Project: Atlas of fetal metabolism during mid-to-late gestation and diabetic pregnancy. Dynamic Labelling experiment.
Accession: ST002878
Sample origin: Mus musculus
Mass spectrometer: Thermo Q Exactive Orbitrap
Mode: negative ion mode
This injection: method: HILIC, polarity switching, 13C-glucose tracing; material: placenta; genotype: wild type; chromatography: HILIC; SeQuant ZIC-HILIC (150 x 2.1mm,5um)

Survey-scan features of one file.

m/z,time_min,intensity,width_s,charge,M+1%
245.113,6.36,1.1e5,21,-,-
322.082,6.36,6.0e4,18,-,-
142.086,6.36,3.4e4,17,-,-
144.974,6.36,2.0e4,17,-,-
198.071,6.41,1.3e5,15,-,-
124.014,6.46,1.9e5,13,-,-
194.985,6.46,1.1e5,10,-,-
327.056,6.46,1.0e5,13,-,-
359.047,6.46,8.5e4,10,-,-
383.113,6.46,4.5e4,13,-,-
191.055,6.46,4.4e4,22,-,-
334.991,6.52,2.2e5,13,-,-
96.968,6.52,2.1e5,16,-,-
324.098,6.52,1.8e5,13,-,-
149.044,6.52,1.7e5,13,-,-
132.866,6.52,1.4e5,19,-,-
331.114,6.52,1.1e5,13,-,-
160.841,6.52,1.1e5,16,-,-
173.081,6.52,1.0e5,16,-,-
98.965,6.52,9.1e4,13,-,-
353.088,6.52,8.8e4,16,-,-
315.984,6.52,8.5e4,13,-,-
134.864,6.52,8.4e4,16,-,-
298.023,6.52,5.7e4,16,-,-
135.893,6.52,5.2e4,13,-,-
166.012,6.52,4.9e4,15,-,-
72.992,6.52,3.9e4,53,-,-
144.029,6.52,3.5e4,37,-,-
144.110,6.52,2.0e4,159,-,-
299.258,6.52,1.6e4,43,-,-
85.028,6.57,2.2e5,81,-,-
314.905,6.57,2.2e5,13,-,-
226.011,6.57,2.2e5,16,-,-
97.003,6.57,2.0e5,17,-,-
198.953,6.57,2.0e5,23,-,-
136.890,6.57,1.7e5,16,-,-
257.924,6.57,1.6e5,13,-,-
114.018,6.57,1.5e5,17,-,-
150.885,6.57,1.3e5,10,-,-
336.898,6.57,1.3e5,20,1,28
190.035,6.57,1.3e5,26,-,-
187.091,6.57,1.2e5,17,-,-
162.838,6.57,1.2e5,16,-,-
294.993,6.57,1.1e5,13,-,-
275.934,6.57,1.1e5,13,-,-
112.987,6.57,1.1e5,17,-,-
288.908,6.57,1.1e5,13,-,-
259.920,6.57,1.0e5,13,-,-
313.040,6.57,1.0e5,13,-,-
102.018,6.57,9.7e4,54,-,-
363.022,6.57,9.1e4,17,-,-
209.933,6.57,8.9e4,13,-,-
417.178,6.57,7.6e4,13,-,-
418.111,6.57,7.5e4,13,-,-
406.901,6.57,7.4e4,36,-,-
390.980,6.57,7.1e4,13,-,-
228.008,6.57,6.4e4,16,-,-
233.923,6.57,6.4e4,17,-,-
161.056,6.57,6.1e4,10,-,-
260.917,6.57,5.8e4,10,-,-
232.093,6.57,5.4e4,23,-,-
380.904,6.57,5.2e4,10,-,-
440.871,6.57,4.8e4,10,-,-
372.970,6.57,4.3e4,26,-,-
197.092,6.57,3.6e4,30,-,-
136.862,6.57,3.4e4,16,-,-
242.103,6.57,3.3e4,31,-,-
91.030,6.57,3.3e4,48,-,-
281.150,6.57,2.1e4,269,-,-
154.958,6.57,2.0e4,127,-,-
214.994,6.63,1.6e5,10,-,-
224.012,6.63,1.0e5,13,-,-
310.901,6.63,2.2e4,17,-,-
275.053,6.68,1.9e5,23,-,-
277.050,6.68,6.2e4,23,-,-
141.979,6.68,5.9e4,13,-,-
328.924,6.68,3.8e4,39,-,-
391.017,6.68,3.8e4,13,-,-
173.956,6.68,3.4e4,13,-,-
203.054,6.68,2.4e4,16,-,-
206.046,6.74,8.2e4,13,-,-
215.046,6.74,7.3e4,16,-,-
377.141,6.74,4.6e4,13,-,-
194.905,6.79,2.2e5,26,-,-
239.076,6.79,2.0e5,20,-,-
116.927,6.79,1.9e5,32,-,-
423.984,6.79,1.4e5,13,-,-
346.007,6.79,1.4e5,13,-,-
185.011,6.79,9.1e4,10,-,-
292.016,6.79,7.7e4,13,-,-
421.027,6.79,6.1e4,13,-,-
161.008,6.79,5.4e4,39,-,-
272.883,6.79,4.9e4,13,-,-
176.008,6.79,4.9e4,16,-,-
343.050,6.79,4.1e4,13,-,-
195.905,6.79,3.8e4,16,-,-
253.102,6.85,2.0e5,13,-,-
72.008,6.85,1.8e5,16,-,-
283.113,6.85,1.8e5,13,-,-
306.099,6.85,1.6e5,10,-,-
236.077,6.85,1.5e5,13,-,-
191.066,6.85,1.3e5,16,-,-
329.138,6.85,1.3e5,16,-,-
307.094,6.85,1.3e5,16,-,-
427.125,6.85,1.2e5,16,-,-
310.077,6.85,1.1e5,13,-,-
572.078,6.85,1.1e5,16,-,-
189.003,6.85,1.0e5,23,-,-
158.042,6.85,8.5e4,13,-,-
200.053,6.85,8.4e4,16,-,-
215.055,6.85,7.4e4,45,-,-
403.554,6.85,6.3e4,13,-,-
808.117,6.85,6.1e4,13,-,-
312.119,6.85,6.0e4,13,-,-
433.145,6.85,4.7e4,22,-,-
115.919,6.85,4.5e4,19,-,-
261.067,6.85,3.3e4,47,-,-
172.991,6.85,2.8e4,29,-,-
311.168,6.85,2.3e4,36,-,-
443.120,6.90,2.4e5,13,-,-
220.082,6.90,2.3e5,13,-,-
519.185,6.90,2.2e5,13,1,27
490.048,6.90,2.1e5,13,-,-
140.070,6.90,2.0e5,77,-,-
412.071,6.90,1.9e5,13,-,-
210.037,6.90,1.7e5,16,-,-
500.124,6.90,1.6e5,13,-,-
502.166,6.90,1.3e5,10,-,-
189.087,6.90,1.3e5,13,-,-
132.029,6.90,1.2e5,13,-,-
245.113,6.90,1.1e5,19,-,-
265.147,6.90,9.9e4,38,-,-
100.039,6.90,9.3e4,13,-,-
274.176,6.90,9.2e4,16,-,-
211.082,6.90,8.7e4,22,-,-
442.123,6.90,6.7e4,13,-,-
366.056,6.90,6.1e4,13,-,-
212.053,6.90,5.7e4,16,-,-
184.060,6.90,4.9e4,77,-,-
136.990,6.90,4.3e4,32,-,-
188.055,6.90,3.7e4,47,-,-
126.055,6.90,3.7e4,47,-,-
291.199,6.90,2.5e4,77,-,-
140.985,6.90,2.5e4,29,-,-
395.011,6.96,2.0e5,13,-,-
211.000,6.96,2.0e5,16,-,-
386.109,6.96,1.9e5,13,-,-
376.005,6.96,1.8e5,13,-,-
388.124,6.96,1.6e5,13,-,-
228.063,6.96,1.6e5,16,-,-
159.029,6.96,8.3e4,13,-,-
146.044,6.96,6.8e4,19,-,-
282.033,6.96,5.2e4,22,-,-
526.105,6.96,5.1e4,13,-,-
216.050,6.96,4.6e4,41,-,-
164.954,6.96,2.8e4,237,-,-
180.032,6.96,2.4e4,22,-,-
125.023,6.96,2.4e4,32,-,-
283.029,7.01,2.4e5,22,-,-
360.010,7.01,5.6e4,22,-,-
336.167,7.01,4.6e4,13,-,-
125.899,7.01,3.2e4,26,-,-
172.060,7.01,2.8e4,35,-,-
361.006,7.06,2.4e5,25,1,19
110.071,7.06,2.3e5,12,-,-
433.112,7.06,1.7e5,15,-,-
223.049,7.06,1.6e5,16,-,-
316.114,7.06,1.5e5,12,-,-
118.040,7.06,1.4e5,28,-,-
185.075,7.06,1.3e5,18,-,-
136.050,7.06,1.2e5,16,-,-
334.125,7.06,1.2e5,12,-,-
143.034,7.06,9.9e4,37,-,-
179.996,7.06,9.8e4,19,-,-
367.026,7.06,9.5e4,22,-,-
218.042,7.06,9.2e4,16,-,-
267.071,7.06,9.0e4,9,-,-
289.049,7.06,8.9e4,28,-,-
182.021,7.06,8.0e4,12,-,-
123.901,7.06,7.3e4,41,-,-
198.007,7.06,7.0e4,22,-,-
180.058,7.06,6.7e4,16,-,-
159.065,7.06,5.8e4,64,-,-
176.055,7.06,5.6e4,25,-,-
258.028,7.06,5.3e4,16,-,-
347.074,7.06,5.3e4,15,-,-
219.036,7.06,4.6e4,12,-,-
167.064,7.06,4.2e4,12,-,-
103.998,7.06,3.6e4,105,-,-
181.061,7.06,3.2e4,25,-,-
205.051,7.06,2.8e4,25,-,-
200.996,7.11,2.3e5,12,-,-
327.086,7.11,1.8e5,15,-,-
283.113,7.11,1.5e5,9,-,-
260.070,7.11,1.5e5,12,-,-
161.044,7.11,1.5e5,31,-,-
192.987,7.11,1.3e5,12,-,-
328.116,7.11,1.3e5,12,-,-
256.049,7.11,1.1e5,28,-,-
341.149,7.11,9.3e4,12,-,-
245.077,7.11,8.3e4,12,-,-
310.125,7.11,7.3e4,9,-,-
553.187,7.11,6.4e4,12,-,-
336.098,7.11,4.1e4,28,-,-
227.092,7.11,3.1e4,47,-,-
379.144,7.16,2.2e5,18,-,-
78.957,7.16,2.0e5,15,-,-
299.100,7.16,1.9e5,12,-,-
436.111,7.16,1.5e5,25,1,18
294.028,7.16,1.3e5,12,-,-
302.100,7.16,1.3e5,15,-,-
125.000,7.16,1.1e5,12,-,-
456.085,7.16,9.5e4,15,-,-
376.134,7.16,9.3e4,12,-,-
323.078,7.16,7.4e4,34,-,-
653.120,7.16,7.2e4,12,-,-
167.010,7.16,7.1e4,12,-,-
385.088,7.16,4.0e4,21,-,-
84.008,7.16,2.5e4,41,-,-
86.031,7.16,2.4e4,15,-,-
124.015,7.21,2.3e5,18,-,-
630.119,7.21,2.2e5,12,-,-
756.152,7.21,2.0e5,9,-,-
505.104,7.21,1.6e5,15,-,-
881.167,7.21,1.5e5,9,-,-
228.080,7.21,1.4e5,15,-,-
310.090,7.21,1.1e5,15,-,-
88.040,7.21,1.1e5,12,-,-
298.022,7.21,8.3e4,12,-,-
254.033,7.21,5.6e4,22,-,-
507.148,7.21,4.3e4,25,-,-
187.060,7.21,4.2e4,67,-,-
397.078,7.21,4.2e4,24,-,-
138.055,7.21,3.7e4,89,-,-
880.147,7.26,1.5e5,12,-,-
755.133,7.26,1.4e5,12,-,-
163.998,7.26,1.3e5,22,-,-
364.091,7.26,1.1e5,15,-,-
81.951,7.26,8.2e4,12,-,-
343.081,7.26,8.0e4,15,-,-
105.036,7.26,5.0e4,34,-,-
114.935,7.26,3.8e4,19,-,-
329.123,7.26,3.0e4,69,-,-
250.144,7.26,2.5e4,47,-,-
362.077,7.31,2.2e5,13,-,-
313.134,7.31,1.5e5,22,-,-
896.075,7.31,1.1e5,13,-,-
626.060,7.31,1.1e5,12,-,-
272.044,7.31,5.8e4,25,-,-
435.172,7.31,4.8e4,28,-,-
107.049,7.31,3.0e4,41,-,-
771.060,7.36,2.3e5,10,-,-
396.017,7.36,2.0e5,10,-,-
278.998,7.36,1.9e5,13,-,-
646.046,7.36,1.7e5,13,-,-
438.148,7.36,1.6e5,19,-,-
286.977,7.36,1.1e5,13,-,-
253.056,7.36,7.9e4,20,-,-
234.990,7.36,6.9e4,19,-,-
112.987,7.36,4.9e4,13,-,-
193.034,7.36,4.0e4,23,-,-
314.098,7.36,2.8e4,13,-,-
664.115,7.42,1.5e5,16,-,-
187.071,7.42,1.3e5,19,-,-
108.011,7.42,1.2e5,13,-,-
568.153,7.42,9.4e4,25,-,-
247.031,7.42,7.6e4,16,-,-
253.001,7.42,7.4e4,13,-,-
378.071,7.42,6.0e4,25,-,-
276.085,7.42,5.9e4,16,-,-
367.051,7.42,5.6e4,13,-,-
337.089,7.42,4.2e4,28,-,-
152.028,7.42,3.9e4,13,-,-
270.075,7.42,3.8e4,22,-,-
77.968,7.42,2.8e4,1212,-,-
110.071,7.42,2.3e4,45,-,-
125.034,7.47,1.8e5,20,-,-
109.039,7.47,1.7e5,19,-,-
270.065,7.47,1.6e5,20,-,-
365.134,7.47,1.5e5,13,-,-
356.148,7.47,1.4e5,16,-,-
159.029,7.47,1.1e5,19,-,-
146.058,7.47,1.1e5,16,-,-
150.022,7.47,8.5e4,20,-,-
297.972,7.47,8.5e4,16,-,-
101.071,7.47,8.2e4,16,-,-
460.108,7.47,7.7e4,13,-,-
149.074,7.47,7.2e4,16,-,-
399.094,7.47,6.9e4,16,-,-
296.098,7.47,5.8e4,16,-,-
107.024,7.47,5.5e4,10,-,-
187.107,7.47,4.8e4,16,-,-
83.024,7.47,4.8e4,41,-,-
107.035,7.47,4.2e4,48,-,-
375.949,7.47,3.5e4,13,-,-
97.039,7.47,3.0e4,16,-,-
82.028,7.47,2.5e4,16,-,-
201.076,7.47,2.5e4,77,-,-
114.018,7.53,2.0e5,19,-,-
299.096,7.53,1.9e5,13,-,-
557.142,7.53,1.3e5,13,-,-
188.103,7.53,1.2e5,13,-,-
145.097,7.53,1.1e5,13,-,-
376.005,7.53,1.0e5,19,-,-
207.035,7.53,9.1e4,13,-,-
245.012,7.53,8.0e4,13,-,-
173.044,7.53,7.7e4,82,-,-
396.113,7.53,7.2e4,48,-,-
169.049,7.53,6.4e4,13,-,-
273.007,7.53,5.8e4,16,-,-
242.097,7.53,4.9e4,16,-,-
161.055,7.53,4.3e4,13,-,-
251.051,7.53,3.5e4,19,-,-
191.055,7.53,3.2e4,29,-,-
305.063,7.53,3.1e4,13,-,-
140.985,7.53,2.0e4,26,-,-
382.121,7.58,2.2e5,16,-,-
349.065,7.58,1.5e5,13,-,-
266.087,7.58,1.5e5,13,1,27
298.028,7.58,1.0e5,19,-,-
153.027,7.58,6.7e4,13,-,-
272.108,7.58,6.1e4,13,-,-
390.019,7.58,5.3e4,13,-,-
450.028,7.58,4.4e4,13,-,-
395.012,7.58,4.1e4,16,-,-
217.032,7.58,3.5e4,13,-,-
232.924,7.58,2.8e4,22,-,-
95.024,7.58,2.8e4,20,-,-
134.893,7.58,2.8e4,26,-,-
321.129,7.64,1.6e5,22,-,-
562.034,7.64,1.5e5,16,1,20
684.082,7.64,1.3e5,16,1,29
333.058,7.64,1.3e5,26,-,-
73.568,7.64,1.2e5,13,-,-
341.108,7.64,7.9e4,19,-,-
291.083,7.64,7.2e4,13,-,-
787.114,7.64,6.2e4,16,-,-
293.098,7.64,6.2e4,22,-,-
873.187,7.64,5.6e4,13,-,-
259.056,7.64,5.2e4,13,-,-
73.567,7.64,3.7e4,13,-,-
724.075,7.64,3.5e4,13,-,-
206.046,7.64,3.0e4,22,-,-
220.935,7.64,1.7e4,16,-,-
633.121,7.69,2.0e5,13,-,-
528.136,7.69,1.2e5,13,-,-
987.200,7.69,8.4e4,13,-,-
655.102,7.69,6.1e4,16,-,-
268.012,7.69,5.9e4,35,-,-
221.076,7.69,4.8e4,16,-,-
207.014,7.69,2.9e4,32,-,-
173.055,7.69,2.6e4,16,-,-
269.212,7.69,2.0e4,74,-,-
616.177,7.74,2.4e5,16,-,-
516.119,7.74,2.2e5,16,-,-
619.146,7.74,1.8e5,16,1,38
949.166,7.74,1.6e5,13,-,-
121.039,7.74,1.5e5,23,-,-
264.108,7.74,1.2e5,16,-,-
226.032,7.74,1.1e5,16,-,-
576.137,7.74,1.0e5,13,1,40
290.062,7.74,9.4e4,29,-,-
464.106,7.74,8.7e4,13,-,-
625.165,7.74,8.6e4,13,-,-
657.179,7.74,6.8e4,16,-,-
585.166,7.74,6.7e4,13,-,-
534.130,7.74,6.6e4,16,-,-
324.113,7.74,6.2e4,16,-,-
166.009,7.74,6.1e4,19,-,-
190.005,7.74,6.0e4,13,-,-
302.054,7.74,6.0e4,19,-,-
324.108,7.74,5.9e4,13,-,-
618.150,7.74,5.2e4,13,-,-
433.056,7.74,5.1e4,29,-,-
598.118,7.74,4.8e4,13,-,-
535.180,7.74,3.9e4,19,-,-
174.076,7.74,2.1e4,13,-,-
350.089,7.74,2.0e4,13,-,-
136.032,7.74,2.0e4,35,-,-
186.040,7.79,2.3e5,19,-,-
306.083,7.79,2.2e5,19,1,14
412.030,7.79,2.1e5,16,-,-
346.074,7.79,2.0e5,19,-,-
633.142,7.79,2.0e5,16,1,36
187.999,7.79,1.9e5,16,-,-
471.104,7.79,1.4e5,16,-,-
314.062,7.79,1.3e5,16,-,-
593.149,7.79,1.3e5,16,1,37
286.043,7.79,1.3e5,16,-,-
390.033,7.79,1.2e5,19,1,22
428.066,7.79,1.0e5,19,-,-
218.009,7.79,1.0e5,16,-,-
145.049,7.79,8.1e4,32,-,-
136.006,7.79,7.7e4,19,-,-
639.162,7.79,7.7e4,13,-,-
599.169,7.79,5.7e4,13,-,-
257.077,7.79,5.7e4,13,-,-
313.003,7.79,4.9e4,87,-,-
406.901,7.79,3.7e4,16,-,-
132.866,7.79,3.0e4,32,-,-
